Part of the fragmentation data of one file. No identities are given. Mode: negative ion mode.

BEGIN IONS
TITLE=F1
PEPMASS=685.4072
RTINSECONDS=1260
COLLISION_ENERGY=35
331.1834 999
332.0434 14
332.0749 14
332.0839 13
END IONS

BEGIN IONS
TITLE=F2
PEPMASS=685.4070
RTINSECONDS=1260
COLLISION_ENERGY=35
331.1683 999
332.0364 15
332.0529 14
332.0821 14
END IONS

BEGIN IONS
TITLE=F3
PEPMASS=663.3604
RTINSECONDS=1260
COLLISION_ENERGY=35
331.1334 999
332.0786 14
332.1255 13
332.1719 13
END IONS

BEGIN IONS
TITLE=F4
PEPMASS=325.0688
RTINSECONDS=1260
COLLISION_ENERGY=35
123.0561 159
243.0886 293
244.0925 12
245.1043 999
246.1084 40
END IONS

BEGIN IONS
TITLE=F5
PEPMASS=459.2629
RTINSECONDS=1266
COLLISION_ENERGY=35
139.0127 12
157.0253 35
175.0375 107
193.0498 100
203.1959 12
221.2081 30
247.1900 50
265.2023 74
266.2058 12
266.9411 12
275.1417 11
283.0511 14
283.2144 999
284.2180 124
301.9110 11
379.1353 12
385.2017 14
385.2706 78
397.2564 122
398.2597 22
399.2364 35
401.2536 38
414.2277 13
415.2692 43
423.2402 15
423.3103 15
441.2505 361
441.2835 17
442.2550 45
442.2974 69
443.1996 16
444.2022 19
END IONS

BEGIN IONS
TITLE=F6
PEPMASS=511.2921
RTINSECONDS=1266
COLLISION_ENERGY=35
157.0138 20
175.0246 74
193.0349 50
272.1293 115
292.9597 39
319.2280 30
319.9470 66
336.2255 38
336.2621 24
337.0386 52
337.2048 91
337.2385 584
338.2403 92
383.1532 183
384.1565 29
393.1753 30
393.2654 21
394.2678 93
395.2709 34
432.3117 201
433.1142 95
433.3148 189
434.1812 24
434.3187 21
445.1905 152
445.2441 31
446.1927 29
446.2908 168
451.2694 49
452.2731 158
453.2766 68
467.0883 80
467.1232 25
467.1667 28
494.2840 999
495.2903 503
END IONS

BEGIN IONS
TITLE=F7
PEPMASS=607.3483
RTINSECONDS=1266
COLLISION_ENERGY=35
187.0066 99
193.0344 43
381.2790 67
383.1526 59
413.3054 203
430.2953 44
431.0354 152
431.1368 61
431.2687 46
432.2055 55
432.2416 120
465.2482 644
466.2514 156
487.2541 77
509.2363 57
509.2771 46
518.1617 82
520.1752 75
527.2243 68
527.2838 83
531.2209 77
531.3326 77
539.2454 122
539.2867 42
561.1271 44
561.2317 999
562.1496 80
562.1893 129
562.2349 218
563.1557 87
563.1904 88
564.2016 59
572.2251 45
580.2167 103
589.3374 531
590.3403 128
END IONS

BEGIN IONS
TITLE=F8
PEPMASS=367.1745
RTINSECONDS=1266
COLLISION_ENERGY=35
113.0353 650
114.0387 28
131.0474 33
147.1321 163
148.1352 15
157.0289 25
175.0416 610
176.0450 29
191.1261 695
192.1296 70
193.0539 999
194.0574 51
286.1351 37
287.0828 30
287.1198 145
287.1387 46
287.1568 26
288.1517 309
299.1096 16
299.2274 25
303.0479 28
305.2412 53
323.1112 39
323.1543 24
323.1590 34
323.2182 21
323.2534 123
324.1577 34
324.2563 15
348.2210 21
349.1390 115
349.1988 22
349.2350 175
349.2722 17
350.1413 24
350.2365 13
END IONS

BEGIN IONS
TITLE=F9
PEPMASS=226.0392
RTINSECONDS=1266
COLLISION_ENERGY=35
79.9645 749
80.9724 475
96.9688 14
135.9145 38
144.0593 19
146.0746 999
147.0461 15
147.0780 57
162.0710 68
165.1438 48
179.0727 13
181.0887 15
181.1403 19
183.1561 48
184.1520 13
207.1217 12
209.1379 15
END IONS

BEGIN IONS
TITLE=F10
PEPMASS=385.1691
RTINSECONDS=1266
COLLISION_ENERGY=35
124.0065 15
209.1174 14
248.9602 42
259.1811 999
260.1846 141
303.1711 36
304.1188 66
305.1026 11
305.1218 74
306.1353 31
316.9468 11
317.1600 139
318.1638 15
323.2225 17
354.1461 30
355.1400 18
367.2115 75
367.2492 24
END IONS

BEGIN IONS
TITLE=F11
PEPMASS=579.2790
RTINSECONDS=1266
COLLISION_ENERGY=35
510.2787 11
511.2187 11
511.2905 838
512.2938 187
533.2724 999
534.2757 214
END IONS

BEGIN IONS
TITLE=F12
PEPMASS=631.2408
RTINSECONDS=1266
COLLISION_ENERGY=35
187.0063 13
416.9930 15
511.2904 999
512.2938 205
564.2043 15
585.2166 75
594.2137 11
611.2809 10
END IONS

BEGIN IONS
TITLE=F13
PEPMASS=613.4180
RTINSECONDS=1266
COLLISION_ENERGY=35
357.3153 14
373.3117 17
375.3278 33
399.3297 19
401.3454 13
417.3419 54
418.3454 12
419.3573 13
435.3541 113
436.3577 24
437.0983 12
437.3698 51
447.3550 13
465.3676 10
477.3685 16
479.3843 13
495.3803 267
496.3839 65
533.1808 38
533.3996 38
553.3909 266
554.3945 66
577.3925 19
595.4050 999
596.4086 289
END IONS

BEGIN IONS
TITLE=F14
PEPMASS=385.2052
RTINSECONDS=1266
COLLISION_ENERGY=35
124.0193 17
209.1386 31
248.9855 13
259.2066 999
260.2102 151
303.1997 33
304.1483 61
305.1319 21
305.1517 133
306.1650 62
317.1907 68
318.1686 14
323.2526 20
341.2651 18
349.2349 16
354.1779 11
366.2693 11
367.2480 67
367.2842 19
368.2501 27
END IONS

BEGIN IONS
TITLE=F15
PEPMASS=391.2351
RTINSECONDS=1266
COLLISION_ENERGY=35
113.0359 92
131.0482 39
157.0299 44
163.0409 17
169.1766 52
170.1797 12
175.0422 173
176.0456 24
179.1619 17
193.0545 425
194.0580 61
197.1742 67
198.1776 25
213.1711 11
214.1296 148
215.1864 999
216.1900 317
217.0390 34
217.1924 23
267.1497 20
281.1667 43
311.1230 11
313.1384 279
331.1869 13
331.2081 12
331.2596 12
345.2769 29
347.2560 11
349.1993 16
349.2355 20
349.2721 33
373.2217 48
373.3105 25
374.2304 63
375.2159 15
375.2564 12
END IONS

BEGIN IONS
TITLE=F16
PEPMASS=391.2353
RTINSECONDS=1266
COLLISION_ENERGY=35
113.0360 76
129.0324 18
131.0483 32
139.0177 11
157.0301 52
163.0411 15
169.1767 64
175.0424 147
179.1620 20
193.0546 346
194.0582 15
197.1744 78
213.1708 17
214.1296 15
215.1865 999
216.1901 95
267.1297 24
303.1743 48
311.1230 28
331.2078 54
333.1656 11
345.2769 11
345.3132 55
346.3167 11
347.2195 15
347.2560 11
373.2216 144
374.2293 25
END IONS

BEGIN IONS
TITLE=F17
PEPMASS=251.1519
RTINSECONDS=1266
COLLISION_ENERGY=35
83.0569 11
96.9681 17
133.1137 23
135.0932 16
171.0270 17
187.1294 19
189.1453 458
190.1488 58
207.1216 22
207.1576 999
207.1938 71
208.1612 131
208.1974 10
223.1520 35
224.1394 16
233.1393 247
233.1753 19
234.1428 30
END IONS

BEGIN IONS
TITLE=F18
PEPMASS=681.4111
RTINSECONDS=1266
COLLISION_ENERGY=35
467.3096 16
613.4165 999
614.4202 282
635.4004 599
636.3090 20
636.4035 151
END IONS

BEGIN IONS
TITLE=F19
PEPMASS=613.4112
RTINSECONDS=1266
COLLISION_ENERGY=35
357.3091 13
373.3046 11
375.3210 32
399.3229 15
401.3386 12
417.3354 47
419.3512 12
435.3474 105
436.3505 21
437.3632 54
438.3664 11
447.3483 11
477.3618 15
479.3775 17
495.3736 213
496.3773 52
533.3931 36
553.3843 255
554.3877 61
577.3856 18
595.3984 999
596.4020 250
END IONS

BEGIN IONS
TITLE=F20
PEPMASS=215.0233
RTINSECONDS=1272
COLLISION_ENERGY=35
135.0742 999
136.0634 18
136.1110 15
END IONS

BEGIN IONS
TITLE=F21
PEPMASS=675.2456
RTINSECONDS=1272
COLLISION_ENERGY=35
338.9374 20
465.2485 999
466.2519 211
498.2887 240
499.1013 34
499.2014 10
499.2533 24
499.2909 286
500.2934 38
514.2833 156
606.1738 19
607.1785 223
607.3479 50
608.1796 17
629.1610 177
630.1623 45
END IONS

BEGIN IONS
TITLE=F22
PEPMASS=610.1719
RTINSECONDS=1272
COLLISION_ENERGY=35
186.9331 19
199.9410 31
213.9565 16
229.9515 111
231.9672 29
232.9387 17
257.9466 30
275.9571 30
292.9598 23
444.1599 71
445.1635 15
458.1759 17
461.1627 12
465.2491 11
474.1703 106
475.1734 20
502.1652 58
520.1757 877
521.1791 182
537.1784 121
538.1837 48
541.2641 14
542.0722 54
548.1734 15
549.1786 16
563.2487 53
564.0561 20
564.1692 18
564.2521 17
565.1727 999
566.1777 346
567.1820 13
582.2123 53
583.2158 10
593.3313 40
END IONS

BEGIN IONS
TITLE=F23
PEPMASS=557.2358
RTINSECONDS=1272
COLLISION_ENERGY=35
175.0375 174
193.0498 736
205.1388 42
226.0357 174
301.1692 41
363.1751 999
364.1784 150
378.2323 58
379.2344 44
380.2426 115
380.2837 105
381.0608 238
381.0952 84
381.2006 687
381.2604 830
381.2961 234
382.0645 41
382.2029 104
382.2637 119
382.2965 40
385.2015 169
477.1445 147
477.2450 108
488.2336 43
489.3489 37
495.3013 36
497.3172 210
498.3208 132
499.3322 64
511.2012 96
513.2897 190
514.2948 43
538.3191 60
539.2935 55
539.3332 109
539.3710 37
END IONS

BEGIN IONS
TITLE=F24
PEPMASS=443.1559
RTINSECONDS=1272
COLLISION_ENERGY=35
175.0244 168
176.0278 64
177.0287 32
193.0351 231
194.0385 107
195.0394 59
223.1336 110
224.1370 108
225.1391 43
259.1812 17
267.1236 676
268.1269 999
268.1994 21
269.0457 16
269.1290 423
269.1755 79
269.2119 65
270.1315 25
274.9495 22
334.1293 66
364.1394 38
365.2338 12
366.1554 279
377.8580 12
383.2432 18
384.1561 27
385.1695 187
386.1730 28
400.1705 13
401.1756 15
401.2073 18
414.1669 93
415.1799 618
416.1833 94
427.1793 43
427.2316 25
END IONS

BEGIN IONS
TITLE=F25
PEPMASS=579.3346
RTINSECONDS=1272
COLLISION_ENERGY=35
511.2876 739
512.3018 57
512.3344 47
533.2315 999
534.1489 282
END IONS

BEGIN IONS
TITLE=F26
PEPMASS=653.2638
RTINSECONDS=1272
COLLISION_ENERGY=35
187.0066 991
188.0100 56
245.0482 70
301.1047 201
385.0202 403
412.2158 83
443.1784 278
449.3265 563
450.3303 212
459.1245 57
465.1368 999
465.2482 373
466.1395 194
466.2527 128
476.1732 143
476.2993 81
477.1111 89
477.1361 865
477.2604 709
477.3136 168
477.3588 82
478.1402 115
478.2604 88
478.3173 116
511.2911 109
545.0940 122
585.1751 442
586.1814 130
595.3483 161
607.1728 964
609.2713 56
610.3938 207
611.3990 122
616.1304 89
617.1337 104
635.3808 89
END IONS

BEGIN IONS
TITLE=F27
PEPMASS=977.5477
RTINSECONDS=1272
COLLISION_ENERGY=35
383.1529 24
443.1736 68
465.1375 159
465.2483 452
466.1404 32
466.2518 122
509.2380 10
509.2745 52
510.2418 30
510.2783 67
511.1508 13
511.2523 98
511.2901 999
512.2543 20
512.2945 136
585.1980 41
607.1794 44
695.1973 20
771.2379 13
801.4143 22
956.4646 276
957.4696 358
958.4733 70
END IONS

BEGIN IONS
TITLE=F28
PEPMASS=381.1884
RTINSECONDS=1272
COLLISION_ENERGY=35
113.0318 250
114.0353 22
131.0442 140
157.0259 41
159.1295 11
160.1333 11
175.0382 999
176.0418 69
177.0539 36
193.0505 183
194.0540 97
195.0551 47
203.1238 19
204.1273 23
205.1396 39
207.1376 11
235.1894 10
295.0145 22
301.0973 35
301.1320 27
301.1690 11
302.1288 24
302.1650 43
305.2016 134
306.2052 21
319.2185 61
319.2531 16
335.2512 11
337.1388 12
337.2306 24
337.2669 31
338.1682 15
363.2123 38
363.2487 51
363.2851 14
364.2506 10
END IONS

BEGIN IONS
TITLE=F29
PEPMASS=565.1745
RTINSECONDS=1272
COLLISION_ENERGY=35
170.9386 21
184.9543 138
194.9387 39
197.9257 66
198.9338 47
212.9493 33
256.9391 215
257.9402 20
274.9497 28
373.1472 19
389.0304 80
389.2691 75
390.1958 18
399.1626 119
400.1649 34
457.1680 61
466.2519 20
467.1505 21
471.1473 47
485.1628 125
486.1655 34
497.2748 19
501.1578 27
503.1734 521
503.3002 121
504.1759 138
504.3039 18
519.1674 29
520.3270 57
521.1836 671
522.1866 147
529.1527 137
530.1585 34
547.1632 999
547.2895 57
548.1657 241
END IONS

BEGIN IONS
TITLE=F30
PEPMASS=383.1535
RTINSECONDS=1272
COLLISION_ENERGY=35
136.0068 48
137.0238 30
175.0242 27
205.1228 34
209.1365 999
216.9808 51
220.0644 311
235.1523 229
244.2067 45
259.1336 136
261.1678 47
262.1631 51
278.1944 450
290.2122 63
293.9865 32
301.0714 125
302.1399 29
303.0510 26
303.0874 235
303.1227 81
304.1185 194
304.1546 65
321.2070 53
321.2430 46
322.1843 231
338.9839 62
339.1268 88
339.2173 109
339.2531 85
339.9920 39
340.1566 24
340.1948 334
353.1422 77
365.1938 185
365.2333 210
366.2359 31
END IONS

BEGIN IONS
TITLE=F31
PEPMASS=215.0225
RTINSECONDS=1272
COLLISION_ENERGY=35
79.9649 17
80.9728 12
135.0578 999
136.0615 50
END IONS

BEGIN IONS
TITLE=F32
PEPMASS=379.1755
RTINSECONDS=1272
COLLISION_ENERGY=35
113.0353 182
131.0476 26
159.1332 60
175.0416 216
176.0451 12
193.0538 999
194.0575 51
203.1272 147
204.1308 15
267.1494 39
299.1583 19
323.1848 13
361.2358 12
END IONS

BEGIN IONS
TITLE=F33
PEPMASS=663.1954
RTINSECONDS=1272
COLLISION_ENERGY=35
465.2488 202
466.2522 32
468.2729 13
486.2843 12
487.2291 112
488.2335 14
543.2092 14
547.2519 54
549.2025 11
557.0569 12
559.2514 32
565.0623 17
567.3168 27
589.2989 18
595.0960 32
595.2046 411
596.2078 84
601.2620 87
616.3459 21
617.1887 999
618.1918 194
633.3241 33
END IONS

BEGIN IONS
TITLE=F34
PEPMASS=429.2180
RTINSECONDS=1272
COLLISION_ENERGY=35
113.0366 15
157.0306 21
175.0429 155
191.1637 32
193.0551 252
194.0587 16
209.1761 25
223.1565 12
253.1699 999
253.2051 65
254.1736 124
267.1506 48
367.2127 13
369.1917 14
411.2062 95
411.2419 11
411.2782 12
412.2104 12
END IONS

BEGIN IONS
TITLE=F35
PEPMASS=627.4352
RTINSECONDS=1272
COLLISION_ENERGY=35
401.3451 28
415.3620 16
419.3576 17
433.3746 24
450.3544 11
451.1142 200
451.3865 38
452.1184 32
452.1583 14
493.4024 10
509.3972 163
510.4011 44
511.3403 26
547.1974 119
547.4158 33
548.2014 37
553.3136 13
567.4076 213
568.4112 50
569.3040 136
570.3084 36
581.3114 139
582.3138 33
583.1948 38
591.4112 12
607.3266 10
609.4221 999
610.4254 255
END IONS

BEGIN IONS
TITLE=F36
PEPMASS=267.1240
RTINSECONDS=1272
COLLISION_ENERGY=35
223.1271 999
224.1313 15
249.1063 11
END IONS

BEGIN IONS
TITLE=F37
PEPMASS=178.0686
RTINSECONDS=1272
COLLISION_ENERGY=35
134.0223 999
134.0277 165
135.0055 11
135.0902 37
END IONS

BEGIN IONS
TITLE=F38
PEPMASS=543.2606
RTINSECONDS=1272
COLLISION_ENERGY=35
175.0431 54
193.0553 859
194.0589 39
217.0576 11
235.0699 547
236.0735 33
265.0833 370
266.0870 24
277.0845 20
295.0966 715
296.1002 54
301.0866 47
319.0988 190
320.1024 18
337.1110 999
338.1146 93
355.1233 32
367.2851 16
368.2818 12
464.3472 11
483.2335 400
484.2370 71
525.2477 384
526.2513 78
END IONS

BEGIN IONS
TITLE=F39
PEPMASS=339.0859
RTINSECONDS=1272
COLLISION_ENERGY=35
123.0561 21
137.0731 10
202.0125 21
257.1057 15
259.1212 999
260.1255 62
275.1180 52
324.0609 43
END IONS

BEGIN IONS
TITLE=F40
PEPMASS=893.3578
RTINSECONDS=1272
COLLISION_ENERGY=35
405.1185 36
465.1422 12
465.2487 472
466.2520 63
487.2306 87
488.2348 11
547.2515 48
559.2514 11
561.2309 62
601.2622 112
602.2657 16
621.2518 70
663.2626 361
664.2660 52
681.2738 12
717.3245 999
718.3279 204
END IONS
